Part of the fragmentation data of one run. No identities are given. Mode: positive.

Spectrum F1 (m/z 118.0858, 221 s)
strong (>30%): 118.088
medium (5-30%): 118.125
weak (<5%): 116.972

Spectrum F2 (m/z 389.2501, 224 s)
strong (>30%): 389.254
medium (5-30%): 285.155 147.062 280.137 206.099 165.058 276.085 339.116 369.140 139.047 341.195 255.220 287.097 290.055 371.316 373.169 324.129 344.042 323.935 348.174 129.051 320.100

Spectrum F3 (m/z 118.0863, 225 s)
strong (>30%): 118.087
medium (5-30%): 98.947

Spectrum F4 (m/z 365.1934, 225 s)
strong (>30%): 365.191 363.169 307.168 125.061 236.747 329.154 167.064 159.126 225.108 349.225 169.065 191.110 349.254
medium (5-30%): 178.094 267.161 348.210 151.097 299.116 363.227 323.188 282.120 283.164

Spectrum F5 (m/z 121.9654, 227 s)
strong (>30%): 121.965
medium (5-30%): 95.086 105.079 91.054

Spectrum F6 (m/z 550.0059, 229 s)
strong (>30%): 133.969 115.961 209.079 529.328 240.186 547.354 127.039 526.986 513.294 289.077 535.308 397.273 477.310 355.149
medium (5-30%): 189.121 133.088 195.084 148.050 349.274 235.128 308.165 517.191

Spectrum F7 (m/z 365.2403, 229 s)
strong (>30%): 319.160 117.093 114.088 167.070 342.191 223.059 123.124 231.066 305.168 329.263 341.244 347.225 324.099 309.124 346.126 363.184 299.181 341.208 255.093 267.155 325.158 349.201

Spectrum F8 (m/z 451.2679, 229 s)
strong (>30%): 451.263 449.250
medium (5-30%): 449.219 124.083 165.095 393.226 105.072 336.196 244.128 285.186 283.090 369.668 358.807 179.108 281.137 413.255 252.046 433.167 416.233 157.127 389.190 203.120

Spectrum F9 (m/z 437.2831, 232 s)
strong (>30%): 437.286
medium (5-30%): 435.271 419.283 435.235 315.069 233.781 170.103 196.010 421.248 293.175 238.030 163.034 212.119 133.063 353.237 133.085 209.129 387.154 362.987 162.067 226.118 246.144

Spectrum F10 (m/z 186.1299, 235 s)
strong (>30%): 163.114 186.129 145.103 181.129
medium (5-30%): 125.095 139.075 164.114 117.976 146.104 170.060 179.938 102.970

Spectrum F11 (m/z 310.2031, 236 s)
strong (>30%): 310.205
medium (5-30%): 125.095 121.064 167.067 151.072 109.103 100.079 247.171 293.210 228.058 251.080 186.949 229.220 275.163 165.068 187.116 265.255 181.119 183.094 251.152 194.066 251.141

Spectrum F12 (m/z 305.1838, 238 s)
strong (>30%): 245.152 305.186 93.071
medium (5-30%): 291.207 260.198 105.033 210.969 243.160 267.164 249.184 287.259 168.073 155.015 177.167 262.044 269.090 281.043 95.014 286.243 271.146

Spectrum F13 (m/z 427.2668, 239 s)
strong (>30%): 427.267
medium (5-30%): 425.213 127.074 303.120 425.312 174.133 346.129 167.062 166.071 346.166 167.031 407.331 425.277 209.157 175.147 303.177 367.106 278.110 379.280 236.129 241.147 277.141

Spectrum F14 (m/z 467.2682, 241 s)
strong (>30%): 251.122 449.262 465.237 351.176
medium (5-30%): 293.211 252.136 465.303 156.013 294.219 308.000 224.105 85.064 226.112 451.269 139.071 187.145 275.197 214.109 227.133 222.120 191.138 212.141

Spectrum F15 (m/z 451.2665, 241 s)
strong (>30%): 451.268
medium (5-30%): 335.183 449.253 398.220 336.187 209.152 114.093 229.141 333.168 197.134 143.110 312.220 227.083 251.121 394.230 313.158 351.209 165.092 189.121 217.111 163.143 201.015

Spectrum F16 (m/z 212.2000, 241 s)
strong (>30%): 212.203 112.086
medium (5-30%): 175.144 97.104 167.103 111.116 163.001 193.122 174.987 192.918

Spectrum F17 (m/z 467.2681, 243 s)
strong (>30%): 467.266 465.245 449.267 251.128
medium (5-30%): 252.127 233.113 332.240 443.196 409.204 240.159 465.282 309.158 450.256 229.109 217.030 351.174 464.319 357.104 266.148 167.075 139.055 429.221

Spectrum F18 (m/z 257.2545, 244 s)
strong (>30%): 257.255 212.199
medium (5-30%): 215.202 238.229 117.055 164.070 183.134 220.224 105.037 212.012
weak (<5%): 239.128 235.974

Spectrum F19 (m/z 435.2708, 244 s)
strong (>30%): 435.272
medium (5-30%): 433.264 112.043 213.105 433.216 245.132 335.184 313.222 417.266 383.214 401.221 153.044 415.161 397.136 231.127 325.204 399.173 193.074 184.072 332.116
weak (<5%): 254.056 279.117

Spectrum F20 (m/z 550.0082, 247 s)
strong (>30%): 547.287 526.989 433.953 233.109 235.008 133.973 461.044 353.172 315.090 333.175 417.234 176.098 334.177 311.202 435.228 115.958 131.045 248.172 267.018 363.942 527.485 285.165

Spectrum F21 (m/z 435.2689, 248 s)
strong (>30%): 435.270
medium (5-30%): 319.146 433.251 417.256 249.146 259.068 417.211 209.073 198.962 226.082 161.092 315.154 377.197 261.101 181.051 415.266 180.991 205.036 394.300 399.159 393.302 224.167

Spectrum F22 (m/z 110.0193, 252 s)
strong (>30%): 98.513 99.011
medium (5-30%): 83.053

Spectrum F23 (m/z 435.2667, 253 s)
strong (>30%): 435.272
medium (5-30%): 181.050 378.207 167.068 342.915 327.171 280.056 400.264 141.056 258.185 184.074 397.141 310.026 433.240 263.157 183.097 363.144 413.896 313.120 318.101 357.198 179.107

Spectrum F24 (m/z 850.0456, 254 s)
strong (>30%): 808.004
medium (5-30%): 850.055 675.983 809.005 563.976 299.933 181.126 403.139 809.995 181.041 334.168 404.159 167.079 677.989 676.999 635.960 95.048 495.129 216.094 482.287
weak (<5%): 245.012 583.962

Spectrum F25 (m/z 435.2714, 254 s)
strong (>30%): 435.267 433.249
medium (5-30%): 225.068 208.076 194.085 209.083 226.067 370.204 181.123 253.112 289.272 191.073 418.284 339.217 184.095 196.202 302.241 290.149 388.098 355.144 205.120 278.039

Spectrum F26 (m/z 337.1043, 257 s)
strong (>30%): 337.104
medium (5-30%): 335.186 161.097 289.170 314.141 239.123 311.023 207.979 291.115 320.259
weak (<5%): 173.096 319.231 141.088 184.071 210.150 250.027 169.091 272.087 195.116 199.148 262.110 186.929

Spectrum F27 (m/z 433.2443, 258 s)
strong (>30%): 433.250 245.138 217.141 415.225
medium (5-30%): 188.128 431.267 417.253 406.087 276.118 165.054 183.099 380.251 216.184 374.832 200.127 228.135 170.081 201.159 241.086 361.233 347.234 157.096

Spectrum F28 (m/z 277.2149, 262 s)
strong (>30%): 233.130 233.055 219.048 166.069 229.986 259.167 273.133 205.079 203.088 253.059 179.144 173.130 248.061 211.002 241.101 230.068 258.101 222.106 252.127 215.109
medium (5-30%): 203.251 199.167

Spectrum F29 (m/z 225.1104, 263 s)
strong (>30%): 225.112
medium (5-30%): 191.180 159.966 137.130 207.050
weak (<5%): 182.980

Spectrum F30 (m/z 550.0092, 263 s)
strong (>30%): 547.274 527.002 508.986 335.179 307.153 523.984 548.320 191.049 548.360 115.961 167.068 453.469 470.987 545.969 375.217 311.186 109.068 148.049 401.241 133.970 454.942 238.954

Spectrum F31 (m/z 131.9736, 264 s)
strong (>30%): 121.965
medium (5-30%): 131.975 123.973
weak (<5%): 123.039

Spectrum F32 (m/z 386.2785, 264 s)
strong (>30%): 386.283 211.139
medium (5-30%): 384.275 343.172 367.263 182.086 327.132 109.098 173.058 339.226 189.074 139.069 367.204 384.236 219.077 271.211 177.057 363.174 223.204 281.086 233.112 297.720

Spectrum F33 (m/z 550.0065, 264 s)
strong (>30%): 351.209 133.968 183.108 527.497 547.330 335.185 309.169 411.192 115.960 131.973 476.952 321.918 548.348 317.184 251.116 547.286 164.943 133.084 408.892 241.941 493.228 116.957

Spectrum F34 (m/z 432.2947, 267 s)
strong (>30%): 118.050 432.296 210.152 255.235 359.221 394.137 175.154 151.077 201.016 227.123
medium (5-30%): 268.103 339.202 352.197 139.072 292.069 370.198 325.154 377.215 237.227 163.112 98.986 319.180

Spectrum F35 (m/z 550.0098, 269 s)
strong (>30%): 133.971 451.962 95.083 548.365 133.088 467.909 140.071 115.961 125.093 547.334 199.098 277.149 317.944 451.262 127.074 335.193 286.210 422.257 269.993 283.168 254.967 85.031

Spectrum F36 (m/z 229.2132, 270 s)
strong (>30%): 229.213
medium (5-30%): 95.085 221.055 149.131 213.142 126.046 149.054 191.174 175.148

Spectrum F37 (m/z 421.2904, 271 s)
strong (>30%): 421.292
medium (5-30%): 403.274 419.239 133.066 404.230 401.270 183.080 132.095 386.915 311.190 281.102 404.291 211.042 407.133 223.023 291.158 302.277 303.181 235.126 294.239 362.164 168.069

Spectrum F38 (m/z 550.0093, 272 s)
strong (>30%): 115.959 533.317 185.138 131.974 317.216 247.926 333.147 481.306 187.073 156.998 103.077
medium (5-30%): 335.178 396.308 547.279 323.172 525.950 307.172 342.918 337.105 249.119 337.196 345.237

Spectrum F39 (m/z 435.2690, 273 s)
strong (>30%): 435.271
medium (5-30%): 433.260 417.265 433.099 139.052 319.192 163.114 373.253 331.131 217.135 93.072 354.177 347.214 333.208 188.027 187.143 123.084
weak (<5%): 349.170 371.290 405.258 287.079 374.271

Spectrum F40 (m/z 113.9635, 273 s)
strong (>30%): 113.964 90.947

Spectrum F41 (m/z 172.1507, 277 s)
strong (>30%): 128.107 142.123 172.150
medium (5-30%): 140.105 100.075 154.128 154.957 156.138 119.084 168.141 167.954

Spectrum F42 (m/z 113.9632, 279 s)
strong (>30%): 113.964 90.947

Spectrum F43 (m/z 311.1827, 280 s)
strong (>30%): 311.180
medium (5-30%): 293.218 253.172 229.988 245.146 177.128 165.050 262.255 177.061 169.991 235.131 309.204 235.003 175.147 289.134
weak (<5%): 294.201 309.238 148.084 239.162 256.096 235.066 230.188

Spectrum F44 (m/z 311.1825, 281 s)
strong (>30%): 311.185
medium (5-30%): 180.184 165.094 265.195 167.118 169.121 293.258 171.138 178.055 299.129 124.085 230.145 230.115 209.162 179.066 309.179 295.225 309.205 123.094 252.127
weak (<5%): 289.056 256.862

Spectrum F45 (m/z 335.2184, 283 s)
strong (>30%): 335.215
medium (5-30%): 197.135 318.213 333.191 138.982 140.074 166.085 219.027 149.128 132.056 317.048 193.079 109.095 312.086 317.217 252.974 313.009
weak (<5%): 318.263 329.209 330.996 297.173

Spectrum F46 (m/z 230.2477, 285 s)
strong (>30%): 230.249
medium (5-30%): 222.134 181.124 153.125 155.105 76.078 99.044 113.099 172.111 153.051 214.032
weak (<5%): 93.076

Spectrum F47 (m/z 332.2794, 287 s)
strong (>30%): 332.283 137.062
medium (5-30%): 314.268 296.252 149.062 315.272 102.058 280.247 268.980 229.204 191.083 311.051 319.093 89.061 303.047 130.088 169.032 295.106 163.111 107.029 151.064 232.882

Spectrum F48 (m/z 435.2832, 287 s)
strong (>30%): 435.284
medium (5-30%): 433.274 373.263 121.045 416.285 417.289 139.051 181.130 189.111 358.031 237.128 203.111 176.147 279.168 298.244 304.930 412.230 326.158 240.236 393.157
weak (<5%): 127.110 229.070

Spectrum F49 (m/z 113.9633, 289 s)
strong (>30%): 113.964 90.950

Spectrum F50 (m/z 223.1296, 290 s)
strong (>30%): 223.132
medium (5-30%): 154.983 140.969 130.976 141.954 182.985 215.059 200.965 165.058 154.088

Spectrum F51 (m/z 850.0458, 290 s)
strong (>30%): 808.000 850.045
medium (5-30%): 809.007 675.971 258.961 457.277 543.975 285.195 601.343 283.179 287.996 221.946 272.249 228.122 316.280 267.937 326.941 268.921 846.534
weak (<5%): 451.957 216.948 215.965

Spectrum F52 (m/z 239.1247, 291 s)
strong (>30%): 239.123
medium (5-30%): 115.968 237.225

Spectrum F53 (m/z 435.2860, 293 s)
strong (>30%): 435.283 433.146 403.102
medium (5-30%): 139.049 433.266 216.157 247.128 417.119 372.215 404.113 219.137 241.041 420.330 418.274 233.110 291.155 286.085 289.165 325.194 327.159 349.169 410.140

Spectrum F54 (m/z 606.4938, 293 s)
strong (>30%): 316.284 280.263 317.288
medium (5-30%): 298.273 250.248 281.260 603.398 603.357 95.051 604.328 355.195 565.962 243.044 231.143 263.235 265.141
weak (<5%): 299.209 238.180 177.134 563.335 299.281 604.388

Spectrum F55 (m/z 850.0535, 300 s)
strong (>30%): 808.007
medium (5-30%): 850.045 676.003 809.011 675.968 676.982 523.946 236.957 307.181 431.951
weak (<5%): 202.117 227.131 451.974 847.454 481.016 523.006 411.944 285.037 562.992 810.003 485.188 372.998

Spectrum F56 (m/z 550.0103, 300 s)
strong (>30%): 526.993 93.069 133.968 547.364
medium (5-30%): 115.961 223.126 319.922 165.088 297.111 353.166 388.343 133.060 405.223 548.374 342.921 445.182 305.259 388.199 142.084 373.164 328.957 511.013

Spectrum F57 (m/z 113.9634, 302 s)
strong (>30%): 113.963 108.963

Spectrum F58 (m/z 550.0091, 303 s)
strong (>30%): 193.059 247.934 249.154 115.957 302.921 133.969 161.025 548.366 231.136 302.141 188.991 529.332 122.102 261.140 342.911 163.074 261.045 363.206 547.274 171.101 334.292 526.990

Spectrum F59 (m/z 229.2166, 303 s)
strong (>30%): 229.217 95.082 217.075 212.161 166.971 144.103 209.028

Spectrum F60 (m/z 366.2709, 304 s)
strong (>30%): 366.274
medium (5-30%): 348.251 119.058 151.075 347.256 169.027 109.062 234.119 147.057 358.204 125.097 110.074 199.096 364.269 167.102 213.131 297.067 323.254 340.253 221.053 237.020 214.997

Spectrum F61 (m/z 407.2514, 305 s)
strong (>30%): 407.250
medium (5-30%): 389.245 121.039 390.244 405.275
weak (<5%): 373.092 79.053 269.143 252.202 364.206 382.143 127.078 373.183 316.090 363.249 185.138 387.097 257.114 259.130 327.158 235.095 243.117

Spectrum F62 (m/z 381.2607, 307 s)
strong (>30%): 381.262
medium (5-30%): 101.075 359.198
weak (<5%): 320.253 365.274 115.077 181.090 317.143 221.075 250.216 361.211 256.069 379.212 223.129 151.065 301.132 359.228 315.123 245.154 356.178 379.296 301.158

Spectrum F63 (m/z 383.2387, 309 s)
strong (>30%): 383.239 381.260
weak (<5%): 305.123 338.307 249.113 107.084 181.020 357.191 159.076 189.112 367.132 339.206 247.082 158.090 343.108 195.093 331.149 355.154 361.113 219.106 297.256 273.069

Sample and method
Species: Homo sapiens
Instrument: maXis
Preparation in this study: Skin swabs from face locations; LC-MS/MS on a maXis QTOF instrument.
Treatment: Colgate facial cleanser
Material: facial skin swab
Time: day 14, 88 hours after use
Study: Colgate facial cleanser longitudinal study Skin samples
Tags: Facial cleanser, skin, temporal
